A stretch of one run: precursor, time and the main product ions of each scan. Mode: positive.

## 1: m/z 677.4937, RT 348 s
idx	mz	Relative (%)
1	99.077	28
2	101.093	43
3	108.082	66
4	115.071	24
5	117.088	93
6	137.104	66
7	166.126	37
8	175.132	100
9	204.152	42
10	233.176	59
11	262.195	25
12	337.107	36
13	365.137	74
14	674.490	21

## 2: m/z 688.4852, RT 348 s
idx	mz	Relative (%)
1	117.087	20
2	133.083	13
3	159.136	12
4	175.132	22
5	185.116	15
6	186.124	25
7	215.144	17
8	233.173	13
9	244.167	17
10	273.187	15
11	389.247	13
12	447.293	13
13	686.449	100
14	686.953	64

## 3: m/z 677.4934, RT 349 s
idx	mz	Relative (%)
1	101.092	38
2	108.083	48
3	115.072	30
4	117.088	87
5	133.085	23
6	137.104	35
7	159.136	41
8	175.131	100
9	177.110	25
10	204.153	53
11	217.179	25
12	233.175	69
13	262.195	30
14	365.137	79

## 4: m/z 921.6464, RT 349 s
idx	mz	Relative (%)
1	89.053	2
2	101.093	2
3	159.138	2
4	160.143	1
5	171.136	2
6	178.127	1
7	217.178	3
8	917.638	2
9	917.695	4
10	918.642	2
11	919.086	1
12	919.607	9
13	920.106	11
14	921.647	100

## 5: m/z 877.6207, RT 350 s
idx	mz	Relative (%)
1	159.136	4
2	175.128	2
3	207.149	2
4	217.177	2
5	233.173	2
6	441.383	2
7	791.003	2
8	873.585	2
9	873.620	3
10	874.568	2
11	875.587	5
12	875.621	4
13	876.072	4
14	877.623	100

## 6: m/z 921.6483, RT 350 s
idx	mz	Relative (%)
1	101.093	2
2	159.136	2
3	217.180	2
4	309.274	3
5	441.375	1
6	477.336	1
7	835.030	3
8	917.659	2
9	918.615	3
10	918.676	2
11	919.545	2
12	919.614	8
13	920.109	8
14	921.647	100

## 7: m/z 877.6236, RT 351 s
idx	mz	Relative (%)
1	159.137	2
2	207.147	2
3	217.176	3
4	439.358	42
5	440.361	14
6	441.374	6
7	442.380	2
8	790.505	3
9	791.019	2
10	873.624	2
11	874.645	2
12	875.578	8
13	876.077	8
14	877.620	100

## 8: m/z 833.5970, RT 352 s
idx	mz	Relative (%)
1	117.089	2
2	159.135	4
3	175.134	3
4	178.126	2
5	217.182	2
6	265.165	1
7	829.577	3
8	829.652	2
9	830.638	1
10	831.018	2
11	831.571	4
12	831.637	3
13	832.047	2
14	833.594	100

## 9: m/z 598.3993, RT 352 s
idx	mz	Relative (%)
1	89.057	5
2	133.084	10
3	144.076	5
4	159.134	6
5	175.130	10
6	177.109	4
7	221.136	5
8	423.365	7
9	515.388	10
10	587.401	5
11	595.418	6
12	595.931	5
13	596.453	4
14	598.395	100

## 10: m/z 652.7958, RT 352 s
idx	mz	Relative (%)
1	89.055	14
2	101.092	15
3	108.083	19
4	115.074	14
5	117.089	44
6	133.083	16
7	137.104	23
8	159.136	17
9	175.133	23
10	215.147	13
11	233.175	15
12	337.104	100
13	338.104	17
14	447.294	14

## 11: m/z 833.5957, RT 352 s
idx	mz	Relative (%)
1	89.053	1
2	101.092	1
3	117.088	5
4	133.085	2
5	159.137	4
6	171.140	1
7	217.179	2
8	233.175	2
9	236.156	1
10	790.485	1
11	830.609	1
12	831.547	4
13	832.062	4
14	833.596	100

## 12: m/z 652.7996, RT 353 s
idx	mz	Relative (%)
1	87.041	14
2	99.077	13
3	101.093	14
4	108.083	37
5	117.089	31
6	133.084	12
7	137.102	18
8	157.120	13
9	166.124	17
10	175.131	30
11	215.151	12
12	233.175	19
13	337.106	100
14	338.107	31

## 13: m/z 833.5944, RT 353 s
idx	mz	Relative (%)
1	115.075	2
2	117.088	4
3	133.083	1
4	159.134	2
5	175.131	2
6	217.179	5
7	236.158	1
8	309.281	2
9	829.569	2
10	830.585	2
11	830.628	2
12	831.555	11
13	832.053	8
14	833.596	100

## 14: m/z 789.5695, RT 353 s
idx	mz	Relative (%)
1	99.077	2
2	117.087	4
3	133.083	2
4	159.134	3
5	175.134	4
6	217.175	2
7	233.176	4
8	236.167	2
9	265.172	2
10	785.616	2
11	786.558	2
12	786.606	2
13	787.531	3
14	789.570	100

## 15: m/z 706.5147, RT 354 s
idx	mz	Relative (%)
1	99.076	29
2	108.083	28
3	117.089	70
4	137.105	38
5	159.134	28
6	166.123	30
7	175.132	100
8	204.152	33
9	233.176	64
10	262.195	32
11	337.108	37
12	365.134	31
13	702.956	40
14	703.464	32

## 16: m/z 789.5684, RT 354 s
idx	mz	Relative (%)
1	101.092	2
2	117.090	2
3	133.084	1
4	159.139	3
5	175.134	3
6	217.178	3
7	233.172	2
8	477.354	3
9	624.569	1
10	785.535	1
11	786.612	1
12	787.537	6
13	788.034	2
14	789.568	100

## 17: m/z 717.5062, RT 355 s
idx	mz	Relative (%)
1	101.092	39
2	115.073	61
3	117.088	100
4	157.104	54
5	175.130	84
6	186.124	97
7	215.147	59
8	217.179	46
9	233.175	90
10	244.164	78
11	273.188	47
12	505.332	41
13	563.374	41
14	715.524	50

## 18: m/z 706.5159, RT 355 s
idx	mz	Relative (%)
1	108.085	46
2	117.088	72
3	137.104	57
4	157.120	27
5	159.135	21
6	166.127	21
7	175.131	100
8	204.153	42
9	233.175	87
10	262.194	43
11	291.217	27
12	702.953	31
13	703.454	28
14	703.531	23

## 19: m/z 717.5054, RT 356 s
idx	mz	Relative (%)
1	81.026	35
2	99.077	47
3	101.093	43
4	117.088	93
5	157.102	45
6	175.132	64
7	186.124	100
8	215.144	84
9	244.166	72
10	273.186	59
11	302.210	43
12	389.249	40
13	447.293	59
14	715.521	36

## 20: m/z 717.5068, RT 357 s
idx	mz	Relative (%)
1	101.092	48
2	115.072	44
3	117.087	91
4	157.102	45
5	175.132	70
6	186.123	100
7	215.145	71
8	233.173	59
9	244.166	73
10	302.209	42
11	389.254	59
12	563.375	47
13	621.422	49
14	715.531	49

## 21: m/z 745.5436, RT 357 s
idx	mz	Relative (%)
1	89.054	3
2	117.090	7
3	133.082	3
4	157.122	2
5	159.136	6
6	175.131	5
7	177.110	2
8	207.147	2
9	217.182	3
10	233.175	3
11	742.599	2
12	743.512	5
13	744.001	3
14	745.544	100

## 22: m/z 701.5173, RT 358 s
idx	mz	Relative (%)
1	87.040	4
2	89.056	4
3	101.092	6
4	108.083	4
5	117.089	8
6	133.084	5
7	144.076	4
8	159.138	12
9	175.131	9
10	217.179	7
11	233.177	7
12	262.197	3
13	699.492	3
14	701.518	100

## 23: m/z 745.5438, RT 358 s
idx	mz	Relative (%)
1	101.091	8
2	103.071	2
3	117.089	6
4	133.086	3
5	159.137	7
6	175.132	5
7	177.115	2
8	178.133	2
9	217.179	5
10	309.274	2
11	742.586	2
12	743.498	10
13	744.000	10
14	745.543	100

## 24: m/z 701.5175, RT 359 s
idx	mz	Relative (%)
1	81.026	5
2	87.042	5
3	101.094	4
4	117.089	7
5	133.085	4
6	159.137	8
7	175.132	10
8	177.111	3
9	178.124	4
10	200.120	6
11	217.179	7
12	699.476	6
13	699.973	5
14	701.516	100

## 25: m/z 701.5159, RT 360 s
idx	mz	Relative (%)
1	81.027	4
2	101.092	8
3	108.084	4
4	117.089	10
5	133.084	6
6	159.136	6
7	175.130	8
8	177.106	4
9	207.148	4
10	217.183	6
11	233.177	5
12	699.498	5
13	699.976	4
14	701.517	100

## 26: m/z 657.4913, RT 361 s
idx	mz	Relative (%)
1	89.055	4
2	101.091	9
3	117.088	13
4	133.084	4
5	155.098	4
6	159.137	11
7	175.136	6
8	177.111	7
9	233.170	6
10	247.830	4
11	423.358	7
12	429.277	4
13	655.446	4
14	657.490	100

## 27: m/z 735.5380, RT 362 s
idx	mz	Relative (%)
1	108.083	53
2	117.088	89
3	137.103	52
4	159.137	51
5	166.126	51
6	175.131	100
7	204.153	40
8	233.173	86
9	291.218	62
10	732.811	47
11	732.998	40
12	733.142	91
13	733.479	60
14	733.538	79

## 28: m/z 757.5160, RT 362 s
idx	mz	Relative (%)
1	81.026	6
2	87.078	6
3	101.092	7
4	117.089	16
5	159.136	17
6	175.129	9
7	207.147	5
8	217.178	10
9	233.174	5
10	309.281	6
11	755.046	7
12	755.558	7
13	755.596	10
14	757.518	100

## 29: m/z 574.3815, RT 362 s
idx	mz	Relative (%)
1	117.089	7
2	133.084	15
3	159.138	8
4	171.137	22
5	195.123	7
6	293.208	6
7	305.157	5
8	337.111	9
9	398.370	4
10	493.402	11
11	571.451	17
12	572.030	7
13	572.398	7
14	574.386	100

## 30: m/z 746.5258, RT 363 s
idx	mz	Relative (%)
1	81.027	41
2	101.092	51
3	117.089	100
4	133.084	35
5	159.136	73
6	175.132	75
7	186.122	66
8	215.144	85
9	217.178	38
10	233.172	74
11	244.166	87
12	273.187	55
13	302.206	38
14	331.228	30

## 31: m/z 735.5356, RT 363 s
idx	mz	Relative (%)
1	87.039	20
2	101.093	23
3	108.083	42
4	115.072	32
5	117.088	63
6	137.105	38
7	157.121	22
8	159.137	26
9	166.127	50
10	175.133	100
11	204.154	36
12	233.176	61
13	262.195	27
14	291.218	23

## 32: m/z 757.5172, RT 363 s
idx	mz	Relative (%)
1	101.093	8
2	117.089	11
3	133.082	6
4	159.134	10
5	175.131	6
6	178.125	4
7	186.120	4
8	217.179	7
9	233.174	4
10	273.185	4
11	309.280	6
12	755.545	4
13	755.594	6
14	757.517	100

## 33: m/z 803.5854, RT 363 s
idx	mz	Relative (%)
1	101.091	7
2	117.088	11
3	159.137	12
4	175.132	11
5	178.126	4
6	217.180	8
7	233.176	9
8	236.170	8
9	265.194	5
10	760.734	5
11	761.227	4
12	799.624	4
13	800.637	4
14	803.584	100

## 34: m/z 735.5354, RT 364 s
idx	mz	Relative (%)
1	99.078	20
2	101.092	28
3	108.082	37
4	115.072	33
5	117.087	69
6	137.105	42
7	157.120	26
8	159.135	31
9	166.126	35
10	175.132	100
11	204.154	48
12	233.174	91
13	262.195	38
14	291.216	34

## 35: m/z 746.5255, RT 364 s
idx	mz	Relative (%)
1	101.092	61
2	117.089	100
3	157.102	42
4	159.137	78
5	175.132	59
6	186.123	78
7	215.145	63
8	233.174	53
9	244.167	86
10	273.186	78
11	389.253	58
12	447.292	46
13	621.416	42
14	645.453	55

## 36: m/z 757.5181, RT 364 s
idx	mz	Relative (%)
1	101.092	8
2	117.088	12
3	133.082	4
4	159.136	12
5	175.132	5
6	207.148	4
7	217.178	4
8	233.175	5
9	309.275	4
10	754.511	4
11	755.020	6
12	755.549	6
13	755.598	9
14	757.518	100

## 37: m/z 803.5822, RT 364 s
idx	mz	Relative (%)
1	101.093	11
2	117.087	16
3	133.084	5
4	157.122	4
5	159.136	18
6	175.131	7
7	196.159	5
8	207.146	6
9	217.179	12
10	233.176	4
11	236.168	4
12	760.975	4
13	800.634	5
14	803.585	100

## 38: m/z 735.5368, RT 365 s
idx	mz	Relative (%)
1	87.040	35
2	101.093	37
3	108.083	70
4	115.074	29
5	117.088	100
6	137.104	56
7	157.120	41
8	159.137	37
9	166.127	30
10	175.131	85
11	204.154	44
12	233.173	71
13	262.196	29
14	291.215	44

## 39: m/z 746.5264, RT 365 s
idx	mz	Relative (%)
1	99.078	35
2	101.093	57
3	117.088	100
4	159.136	45
5	175.132	72
6	186.123	94
7	215.144	81
8	233.173	61
9	244.167	47
10	273.188	65
11	389.251	33
12	447.293	35
13	505.337	34
14	645.455	73

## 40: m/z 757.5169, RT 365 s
idx	mz	Relative (%)
1	101.091	5
2	117.089	7
3	159.136	10
4	160.141	3
5	175.132	7
6	207.148	4
7	217.178	5
8	233.178	6
9	754.513	6
10	754.603	3
11	755.016	6
12	755.538	7
13	755.600	4
14	757.517	100

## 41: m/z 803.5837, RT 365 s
idx	mz	Relative (%)
1	81.025	5
2	101.092	8
3	115.069	6
4	117.089	18
5	137.104	5
6	159.136	22
7	166.125	6
8	175.131	13
9	207.146	15
10	217.182	10
11	233.174	8
12	236.170	6
13	800.634	5
14	803.585	100

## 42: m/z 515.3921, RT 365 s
idx	mz	Relative (%)
1	117.088	5
2	133.086	5
3	171.059	4
4	171.138	7
5	388.320	5
6	445.829	5
7	466.340	18
8	466.859	5
9	467.844	7
10	475.843	6
11	512.404	32
12	513.346	6
13	513.415	86
14	515.397	100

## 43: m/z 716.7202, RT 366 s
idx	mz	Relative (%)
1	101.093	68
2	117.087	81
3	159.135	100
4	175.130	62
5	217.180	38
6	262.257	84
7	263.257	35
8	516.479	60
9	534.489	64
10	672.014	44
11	672.515	63
12	696.539	71
13	713.466	50
14	713.977	37

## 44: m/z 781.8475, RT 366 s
idx	mz	Relative (%)
1	101.091	31
2	117.087	49
3	133.082	23
4	159.135	97
5	171.136	100
6	172.144	20
7	175.132	50
8	178.126	22
9	207.145	27
10	217.182	70
11	236.165	28
12	588.532	23
13	779.846	41
14	780.182	31

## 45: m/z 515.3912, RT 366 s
idx	mz	Relative (%)
1	133.080	5
2	171.140	6
3	175.093	7
4	403.241	9
5	429.369	6
6	466.336	28
7	466.840	20
8	467.833	10
9	475.353	11
10	477.853	10
11	478.345	6
12	512.406	25
13	513.414	55
14	515.392	100

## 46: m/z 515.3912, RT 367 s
idx	mz	Relative (%)
1	291.227	5
2	347.181	5
3	383.259	5
4	403.246	5
5	466.337	26
6	466.846	6
7	467.334	9
8	476.853	5
9	486.844	4
10	497.409	6
11	512.394	44
12	513.311	5
13	513.415	38
14	515.392	100

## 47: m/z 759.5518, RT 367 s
idx	mz	Relative (%)
1	101.092	14
2	117.090	11
3	159.137	13
4	175.131	14
5	207.147	12
6	217.180	14
7	233.177	9
8	236.170	7
9	756.511	6
10	756.605	6
11	757.006	7
12	757.516	60
13	758.018	49
14	759.559	100

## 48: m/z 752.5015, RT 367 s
idx	mz	Relative (%)
1	81.026	21
2	89.054	22
3	117.088	55
4	133.084	22
5	159.136	100
6	171.137	22
7	175.130	42
8	207.146	21
9	217.181	39
10	233.176	23
11	337.110	26
12	749.536	22
13	749.973	22
14	750.509	92

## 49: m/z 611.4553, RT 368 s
idx	mz	Relative (%)
1	89.055	25
2	101.093	44
3	117.088	100
4	159.136	70
5	175.132	31
6	177.114	12
7	217.176	26
8	233.177	31
9	299.209	12
10	411.357	13
11	421.345	22
12	423.364	23
13	503.303	12
14	609.465	37

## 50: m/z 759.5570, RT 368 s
idx	mz	Relative (%)
1	81.027	4
2	101.092	8
3	117.087	18
4	133.083	6
5	159.135	13
6	175.131	10
7	207.147	7
8	217.180	16
9	756.509	6
10	756.603	5
11	757.015	6
12	757.519	24
13	758.016	25
14	759.557	100

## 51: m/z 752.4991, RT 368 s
idx	mz	Relative (%)
1	87.078	12
2	101.092	17
3	117.088	21
4	133.082	10
5	159.136	44
6	171.137	13
7	175.132	23
8	217.179	37
9	337.102	27
10	749.407	21
11	750.410	13
12	750.506	55
13	750.841	19
14	752.489	100

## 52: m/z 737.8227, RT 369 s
idx	mz	Relative (%)
1	101.091	32
2	117.089	55
3	133.082	18
4	159.135	56
5	166.128	14
6	171.135	35
7	175.131	39
8	178.123	15
9	207.147	26
10	217.178	58
11	233.175	18
12	735.516	19
13	735.825	13
14	737.813	100

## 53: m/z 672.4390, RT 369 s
idx	mz	Relative (%)
1	87.077	31
2	101.093	53
3	117.088	100
4	133.084	28
5	137.104	38
6	159.136	61
7	175.133	53
8	177.111	30
9	207.146	37
10	217.179	34
11	233.170	29
12	563.374	29
13	669.450	42
14	670.460	29

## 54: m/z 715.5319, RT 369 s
idx	mz	Relative (%)
1	87.075	6
2	101.091	11
3	117.088	19
4	133.083	12
5	159.137	29
6	161.115	5
7	175.133	14
8	177.112	7
9	207.144	11
10	217.181	14
11	265.188	8
12	713.046	6
13	713.510	7
14	715.535	100

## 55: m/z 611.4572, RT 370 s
idx	mz	Relative (%)
1	87.076	14
2	101.093	56
3	103.071	18
4	117.088	96
5	118.092	17
6	133.082	14
7	159.137	100
8	171.135	18
9	175.130	48
10	177.112	22
11	217.179	41
12	233.173	39
13	349.262	15
14	609.475	15

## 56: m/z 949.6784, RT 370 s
idx	mz	Relative (%)
1	117.087	1
2	159.137	2
3	171.146	1
4	175.135	2
5	199.169	1
6	309.278	2
7	339.180	1
8	889.578	2
9	945.716	8
10	946.724	5
11	947.206	1
12	947.607	1
13	947.651	2
14	949.677	100

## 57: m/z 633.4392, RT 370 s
idx	mz	Relative (%)
1	89.055	11
2	101.090	7
3	117.089	19
4	133.085	9
5	155.097	7
6	159.137	10
7	171.136	10
8	217.173	7
9	233.173	8
10	630.079	12
11	630.421	13
12	630.479	7
13	631.449	11
14	633.437	100

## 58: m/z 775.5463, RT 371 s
idx	mz	Relative (%)
1	117.087	88
2	157.100	47
3	175.131	87
4	186.122	100
5	215.145	49
6	233.177	47
7	244.166	86
8	273.187	50
9	302.208	47
10	447.293	53
11	563.374	58
12	621.417	42
13	679.460	41
14	773.572	64

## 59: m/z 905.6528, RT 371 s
idx	mz	Relative (%)
1	117.087	2
2	133.085	2
3	159.137	5
4	171.138	2
5	217.178	3
6	309.286	2
7	901.686	6
8	902.595	3
9	902.701	4
10	903.514	2
11	903.587	4
12	903.674	2
13	903.918	9
14	905.651	100

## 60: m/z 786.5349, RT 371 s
idx	mz	Relative (%)
1	101.094	4
2	117.086	8
3	133.084	5
4	159.134	9
5	175.134	5
6	207.145	6
7	217.178	5
8	233.176	4
9	783.544	5
10	783.597	6
11	783.879	4
12	784.555	6
13	784.593	5
14	786.541	100

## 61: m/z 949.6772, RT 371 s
idx	mz	Relative (%)
1	171.146	2
2	175.134	2
3	283.175	2
4	337.100	2
5	867.589	3
6	867.634	2
7	868.624	2
8	889.238	2
9	945.720	8
10	946.285	2
11	946.711	5
12	947.679	2
13	947.726	2
14	949.678	100

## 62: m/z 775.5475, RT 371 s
idx	mz	Relative (%)
1	99.076	28
2	115.072	28
3	117.089	100
4	157.123	32
5	159.136	44
6	175.132	53
7	186.122	80
8	215.144	58
9	233.176	43
10	244.166	36
11	302.209	38
12	447.293	44
13	505.337	33
14	563.374	35

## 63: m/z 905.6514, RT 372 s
idx	mz	Relative (%)
1	159.136	2
2	177.116	2
3	217.183	2
4	235.180	1
5	309.275	1
6	845.229	1
7	901.692	6
8	902.259	1
9	902.697	4
10	903.111	1
11	903.579	2
12	903.608	2
13	903.922	3
14	905.652	100

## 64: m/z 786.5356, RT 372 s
idx	mz	Relative (%)
1	101.092	5
2	117.090	7
3	133.083	4
4	159.138	9
5	175.130	4
6	186.124	3
7	215.140	4
8	217.180	6
9	365.133	4
10	604.529	4
11	783.595	6
12	783.864	6
13	784.557	4
14	786.538	100

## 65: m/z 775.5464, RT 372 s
idx	mz	Relative (%)
1	101.093	76
2	117.088	92
3	159.136	50
4	175.131	66
5	185.114	54
6	186.122	97
7	215.144	100
8	233.173	55
9	244.164	83
10	273.189	54
11	302.206	58
12	447.295	49
13	563.376	58
14	621.419	54

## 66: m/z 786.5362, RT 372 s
idx	mz	Relative (%)
1	101.093	4
2	117.089	3
3	133.082	2
4	159.136	6
5	175.129	5
6	177.112	4
7	217.181	4
8	233.173	2
9	365.139	3
10	783.592	3
11	783.878	3
12	784.059	2
13	784.566	5
14	786.537	100

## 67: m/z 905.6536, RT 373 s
idx	mz	Relative (%)
1	159.136	2
2	171.137	2
3	199.168	1
4	217.181	2
5	233.173	1
6	265.187	1
7	823.566	2
8	824.577	1
9	887.964	1
10	901.696	6
11	902.698	7
12	903.643	2
13	903.701	2
14	905.653	100

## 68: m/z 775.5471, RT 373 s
idx	mz	Relative (%)
1	101.093	42
2	117.088	100
3	157.101	37
4	159.137	56
5	175.132	60
6	186.123	80
7	215.146	89
8	233.174	50
9	244.167	80
10	273.188	82
11	302.208	63
12	331.228	34
13	447.292	33
14	563.375	35

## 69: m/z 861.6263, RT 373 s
idx	mz	Relative (%)
1	159.136	4
2	171.135	2
3	175.130	1
4	217.174	1
5	309.278	1
6	779.541	3
7	780.555	1
8	801.523	1
9	819.018	1
10	857.667	2
11	858.585	2
12	859.551	5
13	859.885	7
14	861.628	100

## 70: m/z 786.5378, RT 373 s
idx	mz	Relative (%)
1	117.088	8
2	133.084	5
3	159.136	8
4	175.133	4
5	177.113	3
6	217.179	6
7	233.170	3
8	236.168	4
9	783.551	4
10	783.593	4
11	784.057	4
12	784.550	4
13	784.600	5
14	786.537	100

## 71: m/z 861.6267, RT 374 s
idx	mz	Relative (%)
1	117.088	2
2	159.136	2
3	171.137	2
4	175.135	2
5	217.180	2
6	233.177	1
7	365.136	1
8	779.553	2
9	780.541	1
10	857.658	3
11	858.659	2
12	859.555	2
13	859.892	5
14	861.627	100

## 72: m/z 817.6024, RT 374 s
idx	mz	Relative (%)
1	101.092	4
2	117.089	6
3	157.121	3
4	159.136	19
5	175.130	7
6	207.145	4
7	217.180	11
8	236.168	3
9	294.207	3
10	735.523	5
11	814.542	4
12	815.527	26
13	815.861	30
14	817.598	100

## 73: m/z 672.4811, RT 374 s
idx	mz	Relative (%)
1	101.092	61
2	108.083	68
3	117.088	100
4	137.104	51
5	157.118	41
6	159.136	63
7	166.126	46
8	175.131	62
9	186.122	29
10	207.146	27
11	215.147	44
12	217.182	46
13	233.174	61
14	244.168	28

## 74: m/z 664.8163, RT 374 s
idx	mz	Relative (%)
1	87.040	17
2	99.076	18
3	101.092	31
4	108.083	27
5	115.071	23
6	117.088	100
7	137.105	26
8	159.138	45
9	175.131	75
10	233.174	64
11	291.220	23
12	349.259	14
13	661.356	29
14	662.454	21

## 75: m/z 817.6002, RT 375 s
idx	mz	Relative (%)
1	101.092	6
2	117.088	9
3	159.136	12
4	175.132	5
5	207.148	7
6	217.179	8
7	233.176	4
8	236.167	3
9	735.517	6
10	736.518	3
11	814.543	4
12	815.527	14
13	815.862	15
14	817.600	100

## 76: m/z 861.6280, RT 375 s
idx	mz	Relative (%)
1	117.092	1
2	159.137	3
3	171.136	1
4	217.179	3
5	233.170	2
6	309.278	1
7	779.544	3
8	857.576	1
9	857.665	4
10	858.595	1
11	858.676	4
12	859.572	2
13	859.669	2
14	861.628	100

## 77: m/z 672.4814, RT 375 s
idx	mz	Relative (%)
1	81.027	23
2	101.092	34
3	108.083	52
4	117.088	87
5	133.085	23
6	137.106	54
7	157.103	41
8	159.135	86
9	166.125	29
10	175.132	100
11	233.174	71
12	273.186	26
13	327.258	27
14	447.289	20

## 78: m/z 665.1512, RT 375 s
idx	mz	Relative (%)
1	87.041	21
2	101.093	23
3	108.083	51
4	115.073	17
5	117.089	100
6	137.104	31
7	159.137	36
8	166.128	15
9	175.131	89
10	233.175	30
11	291.217	22
12	662.459	19
13	662.966	23
14	663.465	29

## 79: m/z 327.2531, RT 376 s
idx	mz	Relative (%)
1	85.055	1
2	109.098	3
3	127.110	53
4	128.113	3
5	193.014	1
6	215.035	1
7	260.055	1
8	260.078	2
9	261.888	1
10	262.073	2
11	285.093	1
12	295.088	1
13	315.076	1
14	327.253	100

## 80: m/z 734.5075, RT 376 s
idx	mz	Relative (%)
1	101.092	5
2	117.088	6
3	127.109	7
4	159.135	4
5	175.132	5
6	217.178	4
7	327.253	100
8	328.257	23
9	545.297	3
10	671.400	10
11	672.402	4
12	730.964	3
13	731.210	5
14	731.467	4

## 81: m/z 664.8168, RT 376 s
idx	mz	Relative (%)
1	87.040	15
2	99.076	24
3	101.094	15
4	108.082	37
5	117.088	100
6	133.085	15
7	137.104	24
8	159.136	18
9	166.127	18
10	175.132	77
11	233.174	41
12	291.217	16
13	662.459	39
14	662.958	26

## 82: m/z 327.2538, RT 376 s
idx	mz	Relative (%)
1	109.098	4
2	127.109	38
3	128.111	3
4	189.015	1
5	191.020	1
6	219.050	1
7	243.886	1
8	260.076	1
9	261.076	1
10	261.897	1
11	262.896	1
12	325.179	1
13	325.208	1
14	327.253	100

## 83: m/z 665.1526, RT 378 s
idx	mz	Relative (%)
1	87.040	20
2	101.093	24
3	108.082	34
4	115.072	25
5	117.088	100
6	137.104	40
7	159.136	21
8	166.125	29
9	175.131	82
10	204.153	16
11	233.173	44
12	662.457	78
13	662.958	55
14	663.459	52

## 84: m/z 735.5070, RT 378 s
idx	mz	Relative (%)
1	101.093	9
2	117.088	24
3	127.110	6
4	133.084	10
5	159.136	33
6	175.132	13
7	177.112	6
8	207.147	7
9	217.180	8
10	233.173	5
11	327.255	100
12	328.257	22
13	671.407	10
14	735.506	6

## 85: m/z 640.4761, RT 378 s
idx	mz	Relative (%)
1	87.077	15
2	101.093	43
3	103.071	17
4	117.088	100
5	133.084	15
6	159.136	84
7	160.141	14
8	167.131	9
9	173.073	7
10	175.132	62
11	217.181	30
12	233.173	32
13	291.216	8
14	349.265	8

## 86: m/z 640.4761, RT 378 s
idx	mz	Relative (%)
1	87.077	30
2	101.092	70
3	102.096	19
4	103.072	35
5	108.083	17
6	115.074	17
7	117.089	83
8	135.101	16
9	159.137	100
10	175.129	60
11	177.113	20
12	217.178	62
13	233.174	46
14	291.218	31

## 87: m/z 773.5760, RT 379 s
idx	mz	Relative (%)
1	101.092	3
2	117.087	5
3	159.136	8
4	175.132	3
5	186.122	2
6	207.151	3
7	217.180	7
8	691.498	4
9	769.678	2
10	770.681	2
11	771.500	9
12	771.653	2
13	771.835	8
14	773.576	100

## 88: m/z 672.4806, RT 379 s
idx	mz	Relative (%)
1	99.078	26
2	101.093	43
3	108.083	26
4	115.072	28
5	117.088	100
6	159.137	56
7	166.127	48
8	175.132	71
9	195.147	41
10	207.148	31
11	215.146	32
12	217.182	43
13	233.175	48
14	505.338	27

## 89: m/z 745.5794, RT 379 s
idx	mz	Relative (%)
1	81.027	3
2	101.092	6
3	117.086	7
4	159.136	10
5	175.135	5
6	207.147	3
7	217.182	5
8	742.151	11
9	742.486	17
10	742.585	5
11	742.817	11
12	743.153	8
13	743.491	5
14	745.579	100

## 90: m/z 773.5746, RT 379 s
idx	mz	Relative (%)
1	87.039	2
2	89.056	3
3	101.094	4
4	115.073	2
5	117.088	3
6	159.136	6
7	175.132	5
8	207.146	3
9	217.183	5
10	233.172	2
11	771.508	8
12	771.827	9
13	772.013	2
14	773.576	100

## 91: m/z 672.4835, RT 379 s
idx	mz	Relative (%)
1	101.093	33
2	108.083	39
3	115.071	29
4	117.088	100
5	137.105	27
6	157.123	20
7	159.136	59
8	166.126	24
9	175.133	76
10	177.114	20
11	186.123	23
12	195.803	23
13	217.178	22
14	233.174	27

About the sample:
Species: Homo sapiens
Acquired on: maXis
Material: skin
Clinical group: healthy
Data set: DrugMetabolism
